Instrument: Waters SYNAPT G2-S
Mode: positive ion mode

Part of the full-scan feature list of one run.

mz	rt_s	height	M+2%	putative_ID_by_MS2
936.145	110	7.0e2	-
457.087	111	8.8e3	-
768.122	111	3.9e3	8	C21H37N7O16P3S+
429.040	111	2.0e3	-
489.558	111	1.4e3	-
485.135	111	1.2e3	-
508.003	112	3.8e3	-
136.062	112	2.3e3	-
529.984	112	6.3e2	-
456.586	112	2.4e4	-
385.066	112	3.1e3	-
956.127	112	1.9e3	-
303.101	112	2.7e3	-
486.550	113	1.6e3	-
448.081	113	8.9e2	-
384.565	113	8.9e3	-
467.577	113	4.7e3	-
159.059	113	8.9e2	-
914.177	113	7.4e2	-
942.626	113	5.7e2	-
769.131	113	8.2e2	-
525.128	113	7.1e2	-
953.117	114	6.5e2	-
304.104	114	6.1e2	-
475.560	114	3.2e3	-
410.027	114	1.1e3	-
341.093	114	1.1e3	-
325.084	114	7.8e2	-
509.005	114	7.1e2	-
912.165	114	1.6e4	10	C27H45N7O20P3S+
934.146	114	4.9e3	-
507.117	114	2.1e3	-
487.052	114	6.8e2	-
428.037	114	1.2e4	-
478.567	114	3.6e3	-
447.581	114	2.8e3	-
458.088	114	1.0e3	-
468.577	114	8.8e2	-
592.061	114	7.3e2	-
457.587	115	4.1e3	-
405.169	115	3.3e3	-
915.170	117	6.2e2	-
261.127	118	1.1e3	-
950.113	118	8.5e2	-
479.567	118	7.3e2	-
410.032	122	7.9e2	-
935.153	123	6.2e2	-
497.540	123	7.7e2	-
479.068	124	8.4e2	-
956.137	125	6.9e2	-
429.042	125	9.5e2	-
468.578	126	6.1e2	-
405.170	126	2.0e3	-
385.569	127	6.1e2	-
914.161	127	6.6e2	-
429.042	128	8.3e2	-
497.544	132	1.0e3	-
485.136	134	6.5e2	-
913.169	134	1.5e3	-
385.566	134	6.1e2	-
280.097	134	7.3e2	-
489.557	137	6.8e2	-
429.041	139	6.2e2	-
136.062	144	7.0e2	-
486.550	147	6.1e2	-
385.067	149	7.5e2	-
467.575	150	8.4e2	-
912.171	151	1.0e3	-
475.560	151	1.0e3	-
447.581	152	6.3e2	-
467.574	158	5.7e2	-
486.551	159	6.2e2	-
457.091	175	7.0e2	-
280.098	186	6.1e2	-
124.025	195	6.9e2	-
194.118	216	6.2e2	-
124.025	229	6.3e2	-
428.036	229	5.8e2	-
280.097	242	5.9e2	-
768.108	242	6.0e2	-
786.593	246	6.2e2	-
778.606	246	1.3e3	-
758.106	247	6.4e2	-
508.004	247	9.1e2	-
511.746	247	1.0e3	-
768.115	248	3.7e3	-
789.100	248	8.9e2	-
768.617	248	1.2e3	-
767.114	248	1.1e4	-
786.591	248	7.9e2	-
797.084	248	6.0e2	-
512.078	249	6.4e2	-
797.075	249	7.7e2	-
428.037	249	9.5e2	-
779.106	249	7.0e2	-
786.088	249	1.3e3	-
778.103	250	2.3e3	-
789.093	250	8.4e2	-
797.084	251	6.4e2	-
786.091	252	7.3e2	-
768.110	255	1.1e3	-
124.025	261	7.5e2	-
767.114	264	3.2e3	-
768.619	265	5.7e2	-
280.097	268	6.4e2	-
778.108	269	5.8e2	-
778.104	271	6.2e2	-
256.965	272	6.0e2	-
767.616	280	8.4e2	-
280.097	286	7.2e2	-
82.999	286	6.1e2	-
767.616	289	6.9e2	-
767.115	294	9.4e2	-
256.965	301	6.2e2	-
256.965	306	6.9e2	-
124.025	307	6.7e2	-
767.116	308	6.3e2	-
767.113	313	6.2e2	-
256.965	313	6.4e2	-
481.232	318	5.7e2	-
445.162	318	1.2e3	-
461.136	318	6.3e2	-
293.117	319	1.4e3	-
359.104	319	5.8e2	-
280.097	320	5.9e2	-
768.118	323	6.3e2	-
280.098	333	6.9e2	-
124.025	334	6.2e2	-
820.519	335	6.4e2	-
547.354	337	6.3e2	-
820.025	337	2.8e3	-
547.020	338	1.0e3	-
820.527	338	1.9e3	-
194.118	340	6.7e2	-
280.097	343	7.6e2	-
124.025	345	8.6e2	-
194.118	345	6.0e2	-
280.096	345	5.9e2	-
280.098	354	5.8e2	-
280.097	362	7.4e2	-
271.202	371	6.8e2	-
312.228	376	7.0e2	-
194.118	383	5.7e2	-
371.228	384	5.8e2	-
256.965	387	5.7e2	-
275.049	395	8.3e2	-
124.025	406	6.0e2	-
476.308	415	7.1e2	-
98.976	423	3.9e3	-
520.332	424	6.4e2	-
140.003	430	5.9e2	-
124.025	432	5.9e2	-
564.358	432	7.3e2	-
194.118	432	6.0e2	-
280.097	434	7.2e2	-
652.409	442	6.2e2	-
280.097	452	7.1e2	-
226.181	463	6.1e2	-
266.173	466	9.4e2	-
183.194	471	1.1e3	-
182.191	472	7.1e3	-
210.186	473	8.9e2	-
768.121	474	5.8e2	-
269.223	474	6.5e2	-
184.170	482	1.3e3	-
309.215	484	7.7e2	-
280.097	484	7.9e2	-
895.230	488	1.1e3	-
768.121	488	1.1e3	-
428.037	489	9.6e2	-
140.002	489	6.1e2	-
447.617	489	2.4e3	-
894.228	489	2.5e3	-	C29H51N7O17P3S+
384.565	489	1.6e3	-
625.322	493	7.2e2	-
367.210	494	7.3e2	-
384.565	502	6.4e2	-
895.231	502	8.9e2	-
894.230	504	9.5e2	-
895.229	505	1.4e3	-
894.218	505	1.3e3	-
447.618	506	1.0e3	-
236.168	508	6.9e2	-
1062.139	509	6.4e2	-
140.002	512	5.7e2	-
768.121	515	7.6e2	-
768.124	518	7.2e2	-
895.519	520	8.0e2	-
1160.099	530	8.2e2	-
384.565	530	6.0e2	-
212.201	539	1.9e3	-
337.247	539	1.4e3	-
395.241	544	7.7e2	-
140.003	551	6.3e2	-
385.238	558	7.5e2	-
399.217	560	6.2e2	-
337.247	561	6.4e2	-
950.288	571	1.1e3	-
475.648	572	1.4e3	-
384.565	572	6.8e2	-
